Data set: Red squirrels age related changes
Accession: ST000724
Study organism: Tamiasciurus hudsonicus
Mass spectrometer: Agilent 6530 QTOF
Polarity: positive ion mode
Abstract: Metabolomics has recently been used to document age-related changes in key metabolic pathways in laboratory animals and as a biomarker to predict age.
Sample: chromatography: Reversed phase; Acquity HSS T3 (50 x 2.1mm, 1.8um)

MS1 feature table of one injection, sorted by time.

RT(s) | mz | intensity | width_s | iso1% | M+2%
1225 | 145.955 | 3.4e3 | 11 | - | -
1226 | 182.985 | 6.8e3 | 11 | - | -
1226 | 128.987 | 5.8e3 | 55 | - | -
1226 | 244.226 | 4.1e3 | 5 | 16 | -
1226 | 142.969 | 3.5e3 | 10 | - | -
1226 | 99.970 | 3.2e3 | 11 | - | -
1227 | 143.961 | 8.9e3 | 11 | - | -
1227 | 184.987 | 7.5e3 | 11 | - | -
1227 | 172.976 | 7.0e3 | 10 | - | -
1227 | 97.969 | 4.5e3 | 9 | - | -
1227 | 243.136 | 3.8e3 | 5 | 20 | -
1227 | 110.009 | 3.5e3 | 10 | - | -
1227 | 186.982 | 3.1e3 | 8 | - | -
1228 | 158.998 | 8.8e3 | 11 | - | -
1228 | 422.327 | 3.8e3 | 5 | 31 | -
1228 | 126.979 | 6.7e3 | 9 | - | -
1228 | 560.336 | 4.5e3 | 4 | - | -
1229 | 651.371 | 3.2e3 | 3 | - | -
1230 | 923.014 | 7.0e3 | 2 | 31 | -
1232 | 332.331 | 3.1e3 | 6 | - | -
1232 | 421.223 | 4.4e3 | 4 | 25 | -
1233 | 378.265 | 3.8e3 | 5 | - | -
1233 | 143.962 | 9.5e3 | 10 | - | -
1233 | 182.985 | 6.9e3 | 45 | - | -
1234 | 383.220 | 1.0e4 | 5 | 27 | -
1234 | 142.969 | 3.2e3 | 15 | - | -
1235 | 140.992 | 3.0e3 | 6 | - | -
1236 | 373.272 | 1.3e4 | 4 | 35 | -
1236 | 431.278 | 9.2e3 | 5 | - | -
1236 | 356.264 | 7.0e3 | 5 | - | -
1236 | 355.263 | 7.0e3 | 5 | - | -
1236 | 560.337 | 6.4e3 | 7 | 34 | 13
1236 | 224.125 | 3.1e3 | 4 | - | -
1237 | 331.205 | 3.7e3 | 6 | - | -
1237 | 163.076 | 1.2e4 | 9 | 13 | -
1238 | 371.198 | 1.2e4 | 5 | 21 | -
1238 | 343.158 | 4.5e3 | 8 | 24 | -
1238 | 271.242 | 4.4e3 | 5 | 26 | -
1239 | 505.279 | 7.8e3 | 5 | 31 | 9
1239 | 110.009 | 4.8e3 | 45 | - | -
